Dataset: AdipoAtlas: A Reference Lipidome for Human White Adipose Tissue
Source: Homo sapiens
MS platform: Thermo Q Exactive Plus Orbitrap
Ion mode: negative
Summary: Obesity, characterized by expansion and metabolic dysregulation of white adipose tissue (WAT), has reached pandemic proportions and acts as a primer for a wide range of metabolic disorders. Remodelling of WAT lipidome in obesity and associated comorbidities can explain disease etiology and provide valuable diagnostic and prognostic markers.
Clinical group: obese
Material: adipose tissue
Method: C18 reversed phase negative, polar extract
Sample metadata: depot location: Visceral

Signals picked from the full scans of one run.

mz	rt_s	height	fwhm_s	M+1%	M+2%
234.761	912	4.5e4	21	-	-
435.348	912	4.0e4	9	-	-
825.548	913	9.6e4	21	34	-
577.332	913	5.5e4	11	36	-
505.371	913	4.8e4	11	38	-
842.516	914	7.9e4	21	-	-
216.937	914	5.2e4	30	-	-
419.353	915	2.9e5	8	29	-
721.550	917	8.0e4	15	-	-
776.535	918	5.1e4	19	-	-
910.504	918	4.4e4	15	55	-
774.529	921	4.5e5	21	46	-
833.518	921	6.0e4	11	-	-
859.534	923	1.8e5	10	41	14
598.505	924	4.7e4	11	-	-
733.550	927	1.1e6	16	43	11
800.545	927	6.3e5	21	-	-
850.560	927	3.9e5	18	-	-
160.976	927	1.1e5	7	-	-
918.548	927	6.4e4	18	-	-
868.532	928	1.1e5	19	-	-
707.487	928	6.1e4	19	43	-
852.566	928	5.8e4	16	25	-
870.527	928	4.2e4	11	-	-
801.535	930	9.4e4	12	69	25
797.534	931	4.5e4	16	-	-
851.563	931	1.9e5	19	-	-
869.522	931	8.9e4	15	-	-
769.502	931	5.7e4	11	51	-
135.010	932	5.1e4	60	-	-
937.511	932	5.0e4	14	-	-
919.551	933	4.1e4	15	-	-
134.866	933	4.1e5	5	-	-
1173.760	934	2.4e5	10	77	-
160.976	934	1.0e5	3	-	-
824.545	939	6.2e5	12	52	-
538.484	939	1.2e5	10	38	-
828.564	939	1.1e5	16	40	13
892.532	939	1.0e5	14	51	-
745.502	939	6.6e4	11	-	-
762.508	939	5.2e4	10	48	-
960.519	939	5.1e4	13	58	-
780.518	944	4.9e4	13	-	-
826.561	946	5.5e5	20	52	-
1175.776	946	2.2e5	8	85	35
763.560	946	9.7e4	12	46	-
762.529	946	9.7e4	13	39	-
216.937	947	4.1e4	22	-	-
894.548	949	9.4e4	18	-	-
962.535	949	4.1e4	18	-	-
178.978	949	4.0e5	61	-	-
256.955	949	9.7e4	60	-	-
104.021	949	4.7e4	20	-	-
180.973	950	6.2e5	65	-	-
402.885	951	6.1e4	64	-	-
105.017	952	1.0e5	18	-	-
204.017	952	8.0e4	10	-	-
869.536	952	4.8e4	19	-	-
895.552	952	4.7e4	18	-	-
294.953	952	3.5e5	226	-	-
160.935	952	1.0e5	15	-	-
221.025	952	8.0e4	59	-	-
263.877	952	6.9e4	110	-	-
591.348	952	5.6e4	9	48	-
871.533	952	5.5e4	6	52	-
736.492	952	5.1e4	11	47	-
519.386	953	2.9e5	7	30	5
102.902	953	1.1e5	440	-	-
205.014	953	1.0e5	9	-	-
518.390	953	7.1e4	9	-	-
204.124	953	6.1e4	21	-	-
625.449	953	5.5e4	7	37	-
115.021	953	5.3e4	40	-	-
936.519	953	5.1e4	13	-	-
801.548	953	2.7e5	21	28	-
138.860	953	1.7e5	488	-	-
812.545	953	8.6e4	12	51	-
136.863	955	8.3e5	580	-	-
1136.655	955	4.4e4	12	-	-
1068.668	955	1.6e5	11	-	-
586.505	955	1.4e5	13	38	-
1069.671	958	9.3e4	12	-	-
810.541	959	4.2e4	9	-	-
798.505	962	5.2e4	8	-	-
668.456	962	4.9e4	8	42	-
808.534	962	5.0e5	12	50	-
876.521	962	2.0e5	10	-	-
944.508	962	1.1e5	10	52	-
622.466	962	1.0e5	8	37	-
1012.496	962	5.8e4	9	-	-
1080.483	962	4.4e4	6	56	-
938.492	962	4.3e4	9	48	-
544.450	963	1.0e6	7	35	34
116.921	963	9.3e4	32	-	-
156.981	963	5.6e4	30	-	-
508.472	963	4.8e4	5	-	-
598.505	963	4.0e4	7	30	-
571.469	963	4.6e5	11	32	6
165.979	963	1.3e5	24	-	-
137.024	963	7.8e4	45	-	-
